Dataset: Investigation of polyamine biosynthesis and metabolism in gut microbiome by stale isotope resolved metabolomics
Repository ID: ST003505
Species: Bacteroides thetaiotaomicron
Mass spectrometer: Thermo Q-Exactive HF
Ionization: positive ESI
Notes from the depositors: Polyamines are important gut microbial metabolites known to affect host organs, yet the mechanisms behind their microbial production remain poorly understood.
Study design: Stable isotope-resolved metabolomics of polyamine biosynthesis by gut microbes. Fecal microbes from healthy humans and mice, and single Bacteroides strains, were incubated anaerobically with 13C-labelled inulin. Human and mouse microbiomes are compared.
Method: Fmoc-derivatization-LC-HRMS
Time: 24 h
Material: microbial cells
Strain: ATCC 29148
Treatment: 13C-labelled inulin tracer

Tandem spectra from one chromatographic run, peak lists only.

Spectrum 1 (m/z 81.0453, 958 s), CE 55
54.0347 999
81.0454 597
79.0548 40

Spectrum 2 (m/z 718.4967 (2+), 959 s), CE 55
327.0782 999
383.1402 622
552.1932 545
439.2043 497
592.2243 427
420.0994 405
495.2650 317
147.1168 262
648.2875 241
608.2560 203
203.1599 196
191.1433 195
135.0807 195
203.1720 167

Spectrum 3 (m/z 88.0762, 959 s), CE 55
88.0763 999
70.0659 35
71.0881 7
74.0910 6
77.8926 6

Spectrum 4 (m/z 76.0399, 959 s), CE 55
76.0400 999
59.0374 796
58.0296 223
57.0456 59
58.0660 59
57.0537 49
73.8976 35
72.4042 31
70.8888 28
73.9447 27
68.0757 26
58.4071 26
65.4026 24

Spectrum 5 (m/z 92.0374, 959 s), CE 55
89.0026 999
52.0191 996
59.9312 455
71.0310 113
77.0397 106
82.9368 103

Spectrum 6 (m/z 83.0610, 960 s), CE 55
56.0503 999
83.0610 544

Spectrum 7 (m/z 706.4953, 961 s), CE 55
327.0781 999
383.1406 444
439.2033 305
57.0707 189
251.0467 141
495.2659 84
328.0814 82
147.1169 54
233.0362 39
384.1436 38
91.0547 37
440.2069 35

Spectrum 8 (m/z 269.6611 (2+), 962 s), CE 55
304.8728 999
57.0707 473
139.0026 326
95.0862 298
81.0706 273
166.9847 252
111.0082 200
157.9749 179
71.0862 179
161.0817 173
55.0551 171
77.1011 169
68.0008 168
149.9461 168

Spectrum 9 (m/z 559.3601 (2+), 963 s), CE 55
95.0862 999
81.0705 819
204.6493 557
304.8788 525
552.1943 440
592.2258 387
119.0860 373
93.0705 360
179.0852 343
420.1004 316
204.6609 313
83.0861 302
735.3788 293
327.0772 283

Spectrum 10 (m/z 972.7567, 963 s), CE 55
327.0782 999
383.1407 578
439.2035 431
251.0469 139
495.2654 133
328.0818 65
384.1442 48
440.2069 46
233.0366 42
147.1170 41

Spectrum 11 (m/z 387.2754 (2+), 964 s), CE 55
57.0707 999
164.9847 724
166.9850 580
71.0863 570
95.0860 403
174.9900 314
189.0061 309
81.0705 292
146.9739 291
208.9957 254
67.0550 230
85.1017 210
55.0551 198
83.0861 183

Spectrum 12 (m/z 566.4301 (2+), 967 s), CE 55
310.3106 999
282.2794 995
166.9851 838
95.0860 796
164.9846 706
81.0705 620
189.0058 547
304.8799 478
208.9955 469
174.9901 466
85.1019 370
357.2090 344
109.1016 341
311.3138 300

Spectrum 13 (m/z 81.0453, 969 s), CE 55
54.0347 999
81.0454 605
79.0550 45
67.0425 38

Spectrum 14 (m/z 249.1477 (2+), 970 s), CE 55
95.0861 999
67.0550 796
81.0706 599
203.1803 495
304.8673 411
109.1017 320
55.0551 240
69.0707 239
164.9847 216
203.1691 171
57.0707 156
77.2036 149
188.6060 129
157.9749 125

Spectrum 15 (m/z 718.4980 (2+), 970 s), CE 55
327.0782 999
439.2038 697
383.1408 584
592.2236 389
191.1431 344
495.2673 273
420.0995 248
552.1935 227
135.0808 214
648.2853 209
251.0474 192
147.1169 185
328.0820 172
438.1469 152

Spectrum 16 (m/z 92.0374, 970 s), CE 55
52.0190 999
89.0025 438
65.0394 264
59.9311 175
66.0346 144
87.9276 118
73.8829 111
70.9232 107
70.9277 101

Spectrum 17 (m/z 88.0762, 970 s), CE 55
88.0763 999
70.0659 68
60.0453 7
58.0660 7
74.0293 5

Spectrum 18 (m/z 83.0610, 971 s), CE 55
56.0503 999
83.0610 509

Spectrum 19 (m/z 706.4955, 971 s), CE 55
327.0782 999
383.1407 507
439.2033 316
57.0707 218
251.0469 150
495.2659 99
328.0818 84
384.1440 50
147.1171 49
440.2077 44

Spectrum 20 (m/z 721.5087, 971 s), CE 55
59.0612 999
58.0660 388
60.0565 101
327.0787 89
60.0816 51
383.1412 45
57.0708 35

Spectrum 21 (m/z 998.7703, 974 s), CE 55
327.0782 999
383.1407 527
439.2034 367
251.0469 146
495.2660 126
328.0815 75
384.1442 46
440.2069 40
233.0362 39
147.1170 37

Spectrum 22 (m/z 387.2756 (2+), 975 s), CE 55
202.2129 999
304.8762 688
57.0708 435
164.9849 380
202.2015 245
71.0864 244
166.9850 243
146.9743 234
95.0862 229
67.0551 174
71.2314 171
63.1981 169
65.6662 161
68.3553 161

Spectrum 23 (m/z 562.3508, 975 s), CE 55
304.8679 999
179.0860 765
107.0498 754
95.0861 568
81.0707 558
241.9430 431
178.0783 424
251.0468 412
304.8872 395
205.8310 395
333.7564 369
54.0298 360
73.9324 345
165.0698 334

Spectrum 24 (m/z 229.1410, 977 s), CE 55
147.0669 999
187.0977 902
188.0931 868
67.0550 727
95.0860 704
55.0551 696
134.0716 691
161.0821 652
120.0560 596
211.0985 553
68.0082 526
110.0718 522
70.9826 500
68.0929 496

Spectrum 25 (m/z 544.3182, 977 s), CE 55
304.8786 999
179.0859 774
69.0706 563
55.0550 463
81.0706 461
57.0706 409
60.0452 380
95.0859 370
67.0550 369
440.7697 342
381.7075 339
133.9010 323
375.7184 303
312.0180 296

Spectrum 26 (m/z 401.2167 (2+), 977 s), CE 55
191.1430 999
147.1173 866
208.0392 814
403.2037 752
57.0707 736
248.0709 632
291.0779 475
271.1098 434
264.0293 389
262.0503 365
304.8687 286
246.0918 261
459.2644 257
230.0603 256

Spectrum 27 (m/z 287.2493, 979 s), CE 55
57.0707 999
206.0945 961
95.0861 618
58.0741 611
67.0550 601
57.0344 512
268.2922 492
96.0895 390
63.0043 370
56.0502 359
72.0897 348
97.0930 343
55.0550 331
156.8744 316

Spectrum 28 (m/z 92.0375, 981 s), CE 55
52.0190 999
89.0025 568
59.9310 389
65.0394 241
86.9420 113
72.9736 109

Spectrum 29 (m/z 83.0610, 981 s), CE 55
56.0503 999
83.0611 596
57.0537 37

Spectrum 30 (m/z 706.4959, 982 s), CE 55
327.0783 999
383.1410 395
439.2036 222
57.0707 212
251.0470 149
328.0820 86
495.2669 68
147.1169 44
233.0367 39
384.1445 34
91.0549 33
440.2079 33
202.1544 33

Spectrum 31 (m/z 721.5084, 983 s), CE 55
59.0612 999
58.0660 338
60.0565 107
327.0777 81
60.0815 73
205.1462 47
304.8774 31

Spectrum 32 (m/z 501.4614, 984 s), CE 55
57.0707 999
58.0740 905
72.0897 610
55.0551 457
366.0082 457
438.4751 454
52.9739 447
304.9609 434
62.9251 433
105.0069 429
141.9763 419
139.0800 405
90.1219 394

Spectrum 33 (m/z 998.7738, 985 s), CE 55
327.0782 999
383.1408 506
439.2035 361
495.2661 132
251.0470 131
328.0816 82
384.1443 45
440.2071 41
233.0365 36

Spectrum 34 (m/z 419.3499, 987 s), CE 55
179.0856 999
251.0469 559
149.0233 399
120.0811 388
68.0485 363
68.0803 362
70.8944 361
178.0777 347
62.9335 342
77.0446 311
350.1273 308
50.0450 307
60.9107 282
267.2497 276

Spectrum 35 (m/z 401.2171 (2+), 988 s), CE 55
191.1432 999
202.4007 752
403.2033 715
208.0397 709
147.1168 652
57.0707 497
248.0713 428
291.0782 322
230.0604 306
271.1100 295
304.8628 284
459.2653 231
271.0867 207
262.0500 199

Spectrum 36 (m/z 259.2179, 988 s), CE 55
57.0707 999
57.0343 598
129.0183 542
167.0732 470
211.9558 385
185.9487 360
95.0388 310
78.1116 277

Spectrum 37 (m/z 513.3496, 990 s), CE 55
289.0989 999
345.1617 586
304.8794 364
57.0707 277
401.2241 256
213.0674 133
304.8583 94
290.1022 88
74.0571 76
396.9703 73
170.0494 70
244.1466 69
324.3771 69
453.5378 66

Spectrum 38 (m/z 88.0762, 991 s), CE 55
88.0763 999
70.0659 47
84.0085 6
56.0504 6
62.9071 6

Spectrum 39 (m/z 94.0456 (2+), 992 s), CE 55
68.0502 999
67.0551 917
54.0347 609
96.0450 421
78.0347 375
71.0300 358
123.9645 326
55.0552 278
121.9573 254
65.0393 247
105.0455 246
63.1257 245
65.6206 242
71.0789 227

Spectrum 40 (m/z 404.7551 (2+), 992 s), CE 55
147.1170 999
289.0690 659
365.1006 619
57.0708 529
477.2256 282
295.0954 276
376.3068 254
347.0898 243
421.1623 178
366.1024 170
129.0185 148
271.0587 134
290.0708 122
148.1204 120

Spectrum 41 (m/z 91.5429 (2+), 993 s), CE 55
117.9600 999
115.9645 881
52.0191 468
118.9679 376
88.0048 342
116.9723 336
89.0026 273
97.0100 256
133.9751 249
135.9705 219
98.0079 183
99.5130 121
57.9356 114
65.0394 108

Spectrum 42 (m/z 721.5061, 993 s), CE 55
59.0612 999
58.0660 235
60.0565 137
60.0816 91
327.0786 65

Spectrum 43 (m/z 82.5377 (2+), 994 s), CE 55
56.0504 999
71.0298 46
100.0248 38

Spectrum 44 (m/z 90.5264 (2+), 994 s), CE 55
115.9645 999
116.9723 368
88.0049 314
97.0101 255
133.9750 245
113.9641 240
117.9600 219
99.5127 136
57.9356 121
156.9910 85
89.0026 83
87.0046 79
118.9676 74
131.9747 64

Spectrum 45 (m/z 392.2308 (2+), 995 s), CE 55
149.0236 999
305.0464 936
147.1170 722
57.0707 443
287.0358 441
150.0267 142
248.9835 132
475.1922 121
306.0491 98
311.0719 92
91.0549 91
328.0620 88
102.9262 83
105.0704 81

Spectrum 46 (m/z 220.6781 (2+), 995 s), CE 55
81.0706 999
67.0550 895
95.0861 541
55.0551 502
256.1760 262
174.0250 241
69.0707 237
110.0720 230
242.1607 224
109.1018 218
386.4764 214
204.1467 206
75.0902 199
192.0347 191

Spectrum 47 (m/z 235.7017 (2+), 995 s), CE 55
81.0706 999
95.0861 839
67.0551 794
69.0707 502
207.7188 419
55.0551 362
179.1070 350
57.0707 311
56.9656 278
62.9313 276
135.1170 270
68.1898 254
195.0696 248
68.0544 245

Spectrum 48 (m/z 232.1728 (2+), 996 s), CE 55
133.0348 999
156.0505 557
103.0244 481
206.5920 399
57.0707 392
174.1276 319
84.9602 312
304.8679 310
151.0456 262
174.0610 217
422.5002 211
116.3473 207
65.4561 203
71.0863 197

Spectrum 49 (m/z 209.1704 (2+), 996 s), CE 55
117.9599 999
181.0650 713
118.9677 340
158.0661 292
135.9703 267
153.0699 259
56.9657 235
69.0706 166
186.0616 161
176.0772 155
158.9864 152
163.0980 128
196.6461 116
55.0551 110

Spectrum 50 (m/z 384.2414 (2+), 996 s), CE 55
147.1170 999
57.0707 787
289.0687 785
365.1010 483
204.1833 401
328.0824 286
304.8762 279
295.0942 271
290.0694 228
347.0903 225
56.9655 223
366.1035 192
477.2258 132
233.0064 131

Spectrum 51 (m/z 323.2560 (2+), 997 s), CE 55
179.0859 999
319.2341 594
178.0780 493
57.0708 419
133.0348 336
95.0862 304
56.9656 237
305.2171 198
333.2494 181
71.0863 173
69.0706 164
81.0706 160
320.2352 145
65.6899 122

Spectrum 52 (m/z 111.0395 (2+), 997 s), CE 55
70.0659 999
105.0038 341
68.0503 290
86.9933 273
115.9644 261
88.0048 255
69.0455 212
87.9942 187
83.0609 125
68.9830 121
100.0250 118
107.0013 115
97.0100 113
96.5313 111

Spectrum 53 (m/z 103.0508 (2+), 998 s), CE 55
62.9299 999
74.0971 329
100.0505 323
59.0613 256
121.9666 187
100.0250 170
56.9657 149
58.0660 123
98.0607 122
72.0816 121
74.0609 88
61.9286 81
56.0504 80
77.1687 73

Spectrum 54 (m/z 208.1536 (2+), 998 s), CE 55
117.9600 999
56.9656 556
196.6456 534
181.0652 473
67.0550 305
158.0664 298
205.6512 290
55.0551 288
135.9702 276
118.9678 252
81.0705 242
205.0247 235
187.6403 208
176.0770 204

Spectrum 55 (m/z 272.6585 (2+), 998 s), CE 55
179.0860 999
178.0777 757
84.9604 475
56.9656 375
192.9113 297
210.9217 251
102.9709 149
174.9006 112
120.9809 107
375.0986 92
84.9580 88
81.0705 82
420.0453 78
263.1714 76

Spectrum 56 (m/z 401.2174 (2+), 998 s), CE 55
57.0708 999
147.1169 862
191.1431 796
305.0470 658
208.0396 609
248.0711 609
403.2028 510
205.3324 352
271.1097 337
459.2683 322
287.0357 310
264.0296 215
230.0597 199
178.0782 197

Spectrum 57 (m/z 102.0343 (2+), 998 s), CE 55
59.0612 999
68.1234 618
78.4298 476
68.2018 470
67.4891 447
67.3048 446
55.3170 444
74.0684 438
63.0817 436
82.5329 436
146.7594 434
73.9913 420
124.3922 415
70.1847 415

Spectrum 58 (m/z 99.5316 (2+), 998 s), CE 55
58.0296 999
69.0342 436
82.0658 195
57.9356 193
71.0497 109
71.1375 94
199.1660 92
65.6310 90
65.5907 88
54.6103 86
105.7113 85
167.1948 84
84.3403 82
58.0659 80

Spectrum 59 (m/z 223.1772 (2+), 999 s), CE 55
190.9889 999
162.9940 633
225.0433 522
56.9656 514
211.6692 494
134.9993 493
218.9838 482
220.6747 331
227.0223 283
204.6614 256
194.9445 253
176.9340 242
55.0551 238
232.1821 237

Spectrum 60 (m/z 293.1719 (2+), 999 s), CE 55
179.0860 999
178.0780 645
203.0705 141
180.0892 127
56.9657 107
202.0849 60
304.8721 58
221.0808 57
183.0440 44
185.0601 33
229.0496 32

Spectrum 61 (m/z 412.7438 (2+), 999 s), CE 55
305.0463 999
147.1170 815
287.0358 450
567.2766 200
475.1927 144
248.9839 105
148.1202 85
91.0549 84
328.0621 81
419.1297 81
306.0495 79
230.9734 74
311.0721 73
310.0513 65

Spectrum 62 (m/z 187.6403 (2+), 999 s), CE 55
118.0353 999
146.0301 830
136.0457 482
118.9677 420
141.0510 223
56.9656 213
128.0195 197
169.0460 173
88.0222 164
119.9756 150
164.0408 145
100.0250 143
119.0360 132
159.0618 125

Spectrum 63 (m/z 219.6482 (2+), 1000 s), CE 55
56.9656 999
179.0859 931
192.0335 840
149.0124 732
180.9316 724
203.1432 715
178.0783 549
84.9604 527
162.9209 427
174.0251 331
198.9421 308
95.0862 306
57.0708 296
88.9534 275

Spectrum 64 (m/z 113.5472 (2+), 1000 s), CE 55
72.9379 999
90.9483 550
96.0815 419
71.9411 370
56.9656 333
79.0549 303
71.9526 285
72.0816 235
70.0659 225
69.0706 210
95.0609 152
70.0295 139
68.0502 131
58.5548 113

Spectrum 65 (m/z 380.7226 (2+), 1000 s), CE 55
56.9656 999
84.9603 965
57.0707 459
149.0124 333
203.5916 330
98.9759 320
319.2345 316
116.9864 270
102.9710 268
119.0191 227
304.8764 222
131.0019 210
287.1812 208
275.1532 206

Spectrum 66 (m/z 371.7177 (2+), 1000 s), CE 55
305.0463 999
147.1170 641
57.0707 421
287.0357 384
248.9839 139
56.9656 130
102.9262 124
230.9732 106
84.9603 105
105.0704 98
91.0549 97
311.0727 97
119.0859 96
306.0496 92

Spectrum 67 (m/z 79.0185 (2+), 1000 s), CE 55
56.9657 999
76.5159 422
85.5211 195
115.9646 194
67.5108 185
88.0238 159
60.0453 134
116.9723 128
95.0497 121
79.0220 85
53.0031 83
68.0586 74
70.7553 71
75.1081 62

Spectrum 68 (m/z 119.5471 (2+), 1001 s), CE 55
91.0549 999
205.6439 296
84.9604 208
103.0548 200
70.8008 133
60.0772 130
70.8755 109
95.8747 106
202.2920 106
56.2526 101
205.6340 98
65.4685 96
65.4808 96
101.2719 93

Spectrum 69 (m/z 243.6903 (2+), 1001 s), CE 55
211.6693 999
220.6744 919
84.9604 673
56.9656 607
202.6639 566
232.1824 328
212.1710 278
223.1769 265
88.9533 220
229.6796 180
69.0706 176
57.0707 174
221.1761 167
55.0551 154

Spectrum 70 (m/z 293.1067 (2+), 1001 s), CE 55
179.0860 999
178.0780 690
203.0706 219
56.9656 126
180.0892 120
221.0813 77
183.0442 71
304.8781 47
229.0502 42
201.0553 35
185.0602 34
241.0543 33
226.0864 33
84.9603 31

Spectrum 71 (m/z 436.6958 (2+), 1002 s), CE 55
147.1170 999
202.2764 487
388.9991 376
417.0671 293
304.8739 292
84.9604 215
445.0619 205
116.9863 201
179.0857 193
132.0936 190
134.9968 173
305.0464 165
228.9102 162
407.0092 151

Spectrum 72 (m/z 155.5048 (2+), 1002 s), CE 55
72.9379 999
113.9641 745
90.9483 364
114.1031 322
98.0718 314
131.9745 249
56.9656 230
72.0815 176
112.0873 116
131.9971 114
70.0659 91
133.0349 90
150.0077 75
146.0664 72

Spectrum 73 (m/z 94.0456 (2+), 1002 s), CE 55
71.0298 999
71.3192 275
82.5377 214
130.9180 180
68.5598 178
84.6598 174
71.3555 165
173.0122 165
68.5982 163
71.3214 163
65.8308 162
77.5872 159
65.8377 159
53.9401 157

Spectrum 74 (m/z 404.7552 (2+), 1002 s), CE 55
147.1171 999
289.0689 705
365.1003 575
57.0707 523
477.2258 244
347.0897 243
295.0946 231
421.1627 206
366.1024 140
290.0703 136
91.0549 130
105.0704 122
312.0853 121
271.0583 103

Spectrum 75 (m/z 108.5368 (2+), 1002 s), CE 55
202.9384 999
93.0578 569
68.0502 500
67.0550 473
82.0657 303
67.9357 292
81.0706 230
207.2611 227
204.5950 212
68.4320 192
68.4578 191
90.3907 190
71.3155 185
94.1526 180

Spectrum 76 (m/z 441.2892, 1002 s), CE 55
134.9967 999
116.9863 869
84.9603 649
98.9759 548
56.9656 227
158.0127 208
102.9708 185
140.0021 141
153.0072 92
120.9811 65
125.9867 46
207.0758 36
143.9969 35
176.9385 31

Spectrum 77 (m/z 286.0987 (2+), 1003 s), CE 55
178.0779 999
179.0860 926
189.0549 513
171.0443 161
84.9604 123
180.0892 121
207.0653 119
273.0435 88
169.0287 87
56.9657 86
57.0707 74
241.0537 70
212.0707 59
304.8679 38

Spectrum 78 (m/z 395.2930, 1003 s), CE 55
116.9863 999
134.9967 929
98.9759 611
56.9657 317
158.0126 241
84.9604 187
140.0022 166
153.0074 124
147.1170 123
309.0392 116
57.0708 107
291.0294 63
331.2162 61
178.0779 60

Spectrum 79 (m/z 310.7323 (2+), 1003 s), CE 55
179.0859 999
178.0779 488
56.9656 266
344.2662 135
57.0707 131
346.2727 124
345.2690 100
180.0892 100
69.0707 95
299.1900 77
55.0551 76
95.0862 67
83.0862 66
317.2004 66

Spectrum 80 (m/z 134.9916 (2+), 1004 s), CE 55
203.7220 999
84.9276 818
92.9502 603
102.0224 579
109.0763 402
68.4087 295
102.9383 284
65.7077 269
71.0703 260
114.4229 253
62.6930 251
60.1782 246
65.6654 242
50.0722 240

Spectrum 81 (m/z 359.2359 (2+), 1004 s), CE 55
56.9656 999
179.0863 781
176.9386 592
178.0780 490
84.9603 474
149.0123 349
57.0707 339
98.9759 329
119.0858 327
180.0891 267
116.9863 242
81.0706 239
158.9280 235
134.9968 231

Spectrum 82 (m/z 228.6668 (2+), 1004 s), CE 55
196.6457 999
56.9656 535
205.6510 506
187.6403 487
208.1538 349
84.9604 274
217.1589 264
197.1474 255
176.9384 232
55.0551 195
116.9864 187
67.0550 187
190.9540 183
69.0706 176

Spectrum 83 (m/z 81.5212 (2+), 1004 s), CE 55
56.9656 999
67.5106 170
58.5054 136
76.5158 112
71.0299 46
79.0185 43

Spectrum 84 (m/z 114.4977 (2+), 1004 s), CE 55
72.9379 999
90.9483 268
56.9656 170
206.1280 132
206.1187 132
79.0550 118
69.0706 90
96.0815 87
72.0816 78
60.7308 77
77.3846 71
94.0281 68
67.1012 67
77.2661 66

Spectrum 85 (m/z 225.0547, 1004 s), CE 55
84.9604 999
102.9708 259
192.9114 153
202.0387 142
210.9222 130
56.9656 124
93.0705 116
174.0438 104
120.9811 86
134.9991 77
191.9898 75
192.9860 74
162.9939 69
163.9948 60

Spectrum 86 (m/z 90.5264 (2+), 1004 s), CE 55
74.5540 999
66.0518 970
68.7273 906
71.5545 892
50.0749 864
54.7803 853
77.6647 852
79.6983 848
71.5418 843
88.6302 821
68.6468 811
65.2995 802
155.3406 800
63.9352 789

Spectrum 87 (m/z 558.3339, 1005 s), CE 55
84.9603 999
204.0782 784
304.8724 767
176.9388 705
179.0855 561
232.9283 452
204.0665 390
178.0774 331
56.9657 327
158.9277 324
204.9336 257
250.9395 247
81.0703 232
410.0896 226

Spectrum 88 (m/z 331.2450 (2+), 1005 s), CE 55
179.0861 999
178.0779 437
56.9657 432
299.1894 331
317.2006 297
84.9604 234
57.0707 206
81.0706 200
149.0127 180
344.2663 165
95.0861 163
313.2057 125
180.0894 120
345.2700 112

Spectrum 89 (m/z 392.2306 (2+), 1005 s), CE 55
305.0464 999
147.1170 751
287.0359 456
57.0707 394
475.1927 124
306.0497 110
248.9837 100
567.2753 100
230.9736 92
148.1203 91
311.0721 90
419.1297 90
361.1093 87
102.9260 83

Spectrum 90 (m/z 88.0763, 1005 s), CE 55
88.0763 999
70.0660 24
60.9586 13

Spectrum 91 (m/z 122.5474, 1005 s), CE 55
100.0249 999
80.9320 589
118.0356 272
82.0146 197
102.9370 125
60.9776 115
60.9824 115
114.0765 108
69.9113 106
74.9896 104
